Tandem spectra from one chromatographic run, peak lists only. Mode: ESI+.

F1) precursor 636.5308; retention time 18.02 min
237.221 30
269.282 55
333.288 23
351.301 90
352.285 46
365.316 35
369.310 100
383.324 40
387.322 32
593.488 35

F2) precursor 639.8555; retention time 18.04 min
237.221 31
283.263 26
333.290 24
351.300 100
352.285 43
365.315 34
369.310 87
370.313 24
383.325 36
387.321 24

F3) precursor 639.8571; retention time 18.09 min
237.222 18
351.299 97
352.284 31
352.301 20
365.316 29
366.301 17
369.310 100
370.312 28
383.326 35
387.322 25

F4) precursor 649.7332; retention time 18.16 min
268.264 8
269.281 14
285.281 9
383.255 9
509.492 100
510.494 33
605.490 19
606.490 9
622.515 18
623.512 12

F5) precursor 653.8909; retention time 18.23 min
347.305 13
365.316 82
366.298 33
366.316 22
383.327 100
384.329 17
385.341 26
401.336 26
509.492 15
635.569 17

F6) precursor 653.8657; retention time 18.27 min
347.304 20
365.316 100
366.300 44
383.326 92
384.330 31
385.341 23
401.336 34
509.490 23
510.495 18
635.569 22

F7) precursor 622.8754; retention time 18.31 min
255.269 100
256.272 20
269.283 74
270.288 15
271.263 31
285.278 17
369.240 21
481.495 19
579.472 89
580.477 36

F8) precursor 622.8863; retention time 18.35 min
255.268 89
256.272 25
269.283 87
270.286 20
271.262 31
285.278 32
369.239 36
481.498 17
579.474 100
580.476 43

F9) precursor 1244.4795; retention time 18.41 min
255.267 6
269.283 4
481.496 3
579.473 33
580.478 17
581.479 3
622.515 100
623.518 40
624.521 7
625.528 4

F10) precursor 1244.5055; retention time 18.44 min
255.268 5
269.283 3
271.263 3
481.494 3
579.474 31
580.475 13
581.482 4
622.516 100
623.518 36
624.521 11

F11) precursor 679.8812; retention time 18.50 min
277.252 23
373.318 19
385.342 18
391.332 57
392.317 29
409.342 100
427.353 32
535.508 43
536.513 18
622.515 25

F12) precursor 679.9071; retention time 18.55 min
373.320 19
385.342 20
391.331 53
392.316 43
392.333 18
409.341 100
410.344 24
427.354 31
535.506 34
536.509 24

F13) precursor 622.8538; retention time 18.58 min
197.226 17
255.269 100
269.283 85
270.287 17
271.262 40
285.278 22
365.244 15
369.240 29
579.474 100
580.479 42

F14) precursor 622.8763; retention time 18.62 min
255.268 95
256.271 22
269.284 76
270.287 17
271.263 28
285.279 27
369.239 30
481.496 13
579.473 100
580.477 42

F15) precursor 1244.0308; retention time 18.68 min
269.283 5
535.504 3
559.511 4
579.473 30
580.476 10
581.476 4
622.515 100
623.518 46
624.523 6

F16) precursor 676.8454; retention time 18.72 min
239.237 15
277.253 11
279.269 8
280.262 8
395.250 13
409.342 11
533.493 23
534.492 16
535.507 100
536.512 36

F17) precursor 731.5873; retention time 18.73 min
304.299 49
305.303 14
364.320 39
570.557 12
572.538 55
573.541 24
588.569 21
589.572 13
590.549 100
591.553 44

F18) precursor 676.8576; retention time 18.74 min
221.227 10
239.237 17
395.257 12
533.490 30
534.494 21
535.507 100
536.511 36
537.513 12
590.547 21
633.479 12

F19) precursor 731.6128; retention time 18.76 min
287.274 12
304.299 35
364.321 30
572.539 46
573.542 20
588.534 10
588.569 15
590.548 100
591.552 34
622.517 13

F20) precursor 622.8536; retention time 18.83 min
255.268 98
256.271 18
269.283 100
270.288 18
271.262 42
285.280 22
369.240 43
383.256 17
579.473 100
580.476 42

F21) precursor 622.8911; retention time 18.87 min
255.268 100
256.273 27
269.284 79
270.287 18
271.263 32
285.278 31
369.239 24
383.254 16
579.474 99
580.475 27

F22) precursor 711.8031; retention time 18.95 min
285.257 14
302.285 13
346.273 16
534.464 14
552.476 37
553.479 18
556.540 6
570.486 100
571.490 30
622.517 8

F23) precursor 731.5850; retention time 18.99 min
304.299 36
364.320 26
570.562 13
572.538 53
573.542 19
588.533 10
588.569 16
590.549 100
591.551 40
592.555 9

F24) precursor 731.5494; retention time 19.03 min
287.274 12
304.300 56
364.320 25
570.558 12
572.538 49
573.542 29
588.533 10
588.570 29
590.550 100
591.553 45

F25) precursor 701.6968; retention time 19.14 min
306.278 13
334.311 11
542.528 11
559.506 65
560.509 26
561.522 100
562.527 37
563.529 11
622.512 17
623.525 11

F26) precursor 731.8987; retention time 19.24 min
304.299 44
305.303 14
364.321 25
572.537 39
573.542 17
588.569 20
589.574 12
590.549 100
591.552 34
592.558 14

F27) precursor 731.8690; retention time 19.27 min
287.273 13
304.299 47
305.302 14
364.321 43
572.538 57
573.543 17
588.569 25
589.572 14
590.550 100
591.552 37

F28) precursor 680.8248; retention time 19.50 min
439.203 13
495.264 58
496.267 18
551.327 100
552.330 33
607.388 94
608.391 42
663.451 75
664.454 32
665.460 11

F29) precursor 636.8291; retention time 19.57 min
211.242 8
269.283 100
270.287 24
285.280 35
383.253 25
495.474 10
495.520 10
593.488 43
594.493 15
595.504 14

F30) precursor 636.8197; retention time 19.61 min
241.254 10
269.284 100
270.287 29
285.279 28
365.246 11
383.255 31
495.512 15
593.488 93
594.493 26
622.514 12

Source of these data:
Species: Sorangium cellulosum
Mass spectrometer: maXis 4G
This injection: medium: H medium; strain: So ceGT47; method: auto-MS2; extract: culture extract
Title: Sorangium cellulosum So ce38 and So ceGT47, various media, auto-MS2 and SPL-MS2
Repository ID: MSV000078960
